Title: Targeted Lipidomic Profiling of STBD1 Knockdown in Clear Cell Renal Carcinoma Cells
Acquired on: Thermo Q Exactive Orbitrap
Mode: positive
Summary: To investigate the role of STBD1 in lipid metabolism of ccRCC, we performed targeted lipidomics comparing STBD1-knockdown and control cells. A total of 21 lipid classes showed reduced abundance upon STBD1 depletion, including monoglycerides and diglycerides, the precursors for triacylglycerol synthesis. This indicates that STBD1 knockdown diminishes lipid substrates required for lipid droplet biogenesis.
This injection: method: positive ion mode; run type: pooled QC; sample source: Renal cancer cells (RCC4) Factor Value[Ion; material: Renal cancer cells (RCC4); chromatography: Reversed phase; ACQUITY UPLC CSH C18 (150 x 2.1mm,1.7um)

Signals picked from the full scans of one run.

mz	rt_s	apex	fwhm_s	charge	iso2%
318.315	100	9.8e4	8	-	-
412.319	100	9.1e4	8	-	-
414.321	100	7.8e4	8	-	-
504.308	100	6.9e4	10	-	-
226.951	100	6.6e4	14	-	-
619.444	100	5.1e4	7	-	-
265.180	100	4.9e4	6	-	-
714.493	100	4.5e4	13	-	-
614.484	102	8.0e5	13	1	10
658.510	102	6.6e5	11	1	9
352.319	102	3.5e5	10	1	-
670.468	102	2.9e5	10	1	-
688.520	102	2.9e5	10	1	-
386.399	102	2.3e5	11	1	-
488.431	102	1.8e5	11	1	-
374.343	102	1.6e5	8	-	-
652.418	102	1.2e5	13	-	-
692.449	102	1.1e5	8	-	-
420.214	102	1.1e5	6	-	-
510.413	102	8.6e4	8	-	-
470.252	102	8.0e4	6	-	-
721.304	102	6.6e4	8	-	-
391.284	102	6.6e4	13	-	-
352.246	102	6.1e4	11	-	-
380.337	102	6.1e4	10	-	-
366.322	102	4.4e4	6	-	-
511.288	102	3.8e4	13	-	-
220.934	102	3.7e4	22	-	-
466.387	103	4.4e5	10	1	-
644.494	103	3.6e5	11	1	-
330.320	103	2.3e5	8	-	-
454.277	103	1.2e5	8	-	-
596.356	103	8.9e4	8	-	-
368.220	103	8.0e4	13	-	-
454.232	103	6.8e4	6	-	-
610.372	103	6.2e4	8	-	-
229.143	103	5.8e4	13	-	-
305.268	103	5.4e4	6	-	-
294.952	103	3.6e4	22	-	-
600.468	105	4.0e5	10	1	-
303.308	105	1.3e5	6	-	-
529.331	105	1.2e5	12	-	-
485.290	106	8.2e5	10	1	-
422.360	106	7.9e5	10	1	-
523.246	106	5.3e5	11	1	-
507.272	106	4.4e5	8	1	-
530.348	106	4.0e5	8	1	-
390.357	106	3.1e5	8	1	-
502.316	106	2.7e5	11	-	-
741.231	106	1.7e5	17	-	-
720.301	106	1.6e5	17	-	-
544.362	106	9.9e4	6	-	-
364.854	106	9.8e4	19	-	-
300.326	106	9.3e4	8	-	-
524.335	106	8.6e4	8	-	-
492.364	106	8.2e4	10	-	-
532.303	106	6.6e4	14	-	-
400.342	108	8.2e5	9	1	-
316.309	108	4.6e5	11	-	-
556.442	108	3.9e5	9	1	-
378.334	108	2.3e5	8	1	-
356.329	108	1.8e5	9	-	-
501.087	108	1.7e5	8	-	-
594.376	108	7.5e4	8	-	-
277.216	108	4.2e4	18	-	-
482.405	110	8.8e5	12	1	7
480.308	110	5.1e5	14	1	-
518.322	110	4.7e5	8	1	-
297.082	110	3.8e5	8	-	-
512.416	110	3.8e5	9	1	-
553.256	110	3.6e5	9	1	-
371.101	110	3.5e5	9	1	-
445.120	110	3.0e5	9	1	21
223.063	110	2.8e5	9	-	-
485.112	110	2.8e5	9	1	-
550.351	110	2.3e5	9	-	-
339.289	110	1.3e5	9	-	-
314.341	110	1.3e5	9	-	-
631.611	110	1.2e5	9	1	-
256.119	110	1.2e5	6	-	-
687.356	110	1.1e5	9	-	-
402.358	110	1.1e5	8	-	-
281.051	110	1.1e5	6	-	-
356.907	110	8.0e4	8	-	-
492.308	110	6.8e4	16	-	-
816.578	110	6.6e4	6	-	-
355.070	110	6.2e4	9	-	-
253.216	110	5.8e4	32	-	-
533.490	110	5.0e4	8	-	-
252.204	110	4.9e4	30	-	-
397.201	111	7.4e5	9	1	-
604.363	111	7.1e5	11	1	-
590.348	111	6.8e5	9	1	-
438.379	111	5.1e5	13	1	-
575.311	111	4.6e5	9	-	-
589.327	111	4.1e5	11	1	-
544.337	111	3.5e5	11	1	-
263.127	111	3.2e5	8	-	-
562.316	111	3.0e5	11	1	-
463.130	111	2.9e5	9	1	23
